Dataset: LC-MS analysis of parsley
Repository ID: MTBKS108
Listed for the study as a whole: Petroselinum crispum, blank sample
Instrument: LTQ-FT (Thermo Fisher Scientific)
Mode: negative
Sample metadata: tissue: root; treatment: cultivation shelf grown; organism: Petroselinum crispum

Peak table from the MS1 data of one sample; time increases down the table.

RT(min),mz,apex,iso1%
44.83,549.2556,4.7e4,26
44.83,779.2338,3.6e4,34
44.83,801.2621,2.8e4,-
44.87,443.1924,2.6e4,18
44.87,494.1518,2.5e4,-
44.87,707.2305,2.5e4,34
44.87,565.1776,1.9e4,29
44.87,471.1509,1.8e4,-
44.87,993.3457,1.7e4,55
44.87,551.2711,1.4e4,-
44.87,1125.2956,1.4e4,-
44.91,431.1561,5.9e4,19
44.91,841.2813,5.4e4,37
44.91,525.1830,1.9e4,-
44.91,477.1617,1.8e4,24
44.91,560.1988,1.8e4,-
44.91,649.1411,1.8e4,33
44.91,553.2294,1.5e4,-
44.94,1115.3159,1.8e4,-
44.94,513.2556,1.8e4,-
44.94,688.2330,1.7e4,-
44.94,690.9628,1.5e4,-
44.94,614.1893,1.5e4,-
44.94,706.1691,1.5e4,-
44.94,549.1831,1.4e4,-
44.94,552.7722,1.4e4,-
44.98,901.3005,5.0e4,48
44.98,479.1199,3.1e4,-
44.98,503.2138,2.0e4,-
44.98,643.2614,1.6e4,-
44.98,690.9481,1.5e4,-
44.98,552.7615,1.3e4,-
45.02,573.1831,2.0e4,-
45.02,805.1132,1.7e4,-
45.02,614.1780,1.6e4,-
45.02,1323.3740,1.3e4,83
45.06,661.1990,5.7e4,28
45.06,881.2367,5.0e4,40
45.06,1099.3691,4.4e4,57
45.06,981.2658,2.8e4,47
45.06,706.1730,2.6e4,48
45.06,615.1934,2.1e4,-
45.06,141.0404,2.0e4,-
45.06,419.1924,1.7e4,-
45.06,727.1706,1.5e4,49
45.06,1281.3404,1.3e4,76
45.06,953.3214,1.3e4,-
45.10,367.1036,5.0e4,19
45.10,907.3161,4.1e4,47
45.10,549.2193,3.3e4,30
45.10,823.1948,3.0e4,39
45.10,515.1776,2.0e4,-
45.10,1365.3859,1.7e4,50
45.14,939.2793,3.2e4,50
45.14,485.2244,3.0e4,-
45.14,1123.3753,2.7e4,40
45.14,573.2559,2.2e4,36
45.14,1145.4184,1.3e4,-
45.17,1169.4185,2.4e4,55
45.17,875.3193,1.4e4,-
45.17,933.3624,1.3e4,-
45.17,1083.3248,1.2e4,-
45.21,453.1404,6.5e4,24
45.21,565.1932,2.4e4,-
45.21,463.2189,2.4e4,-
45.21,419.1925,2.2e4,-
45.21,597.2412,1.3e4,-
45.24,665.1367,4.0e4,26
45.24,635.1619,1.2e4,-
45.27,687.2292,5.7e4,27
45.27,489.1981,2.3e4,-
45.27,617.2237,2.2e4,29
45.31,1269.3398,6.1e4,60
45.31,1033.2852,3.3e4,61
45.31,975.2435,2.7e4,57
45.31,941.2766,2.1e4,-
45.35,995.3056,5.7e4,52
45.35,839.2164,3.3e4,53
45.35,937.3004,3.0e4,-
45.35,547.2399,2.3e4,-
45.35,1139.2924,2.3e4,52
45.39,853.2490,5.8e4,94
45.39,612.1538,5.5e4,25
45.39,1135.3242,4.5e4,160
45.39,1198.3134,3.9e4,-
45.39,481.1366,3.6e4,-
45.39,909.7373,3.0e4,97
45.39,368.5025,2.4e4,-
45.39,521.0952,1.9e4,-
45.39,909.3054,1.8e4,-
45.39,609.1101,1.3e4,-
45.43,750.2112,6.8e4,-
45.43,959.6886,6.1e4,-
45.43,747.0948,5.8e4,-
45.43,748.6496,5.2e4,-
45.43,673.2262,5.2e4,-
45.43,560.3250,4.9e4,-
45.43,1191.8097,4.8e4,-
45.43,483.0751,4.0e4,-
45.43,615.7973,3.6e4,-
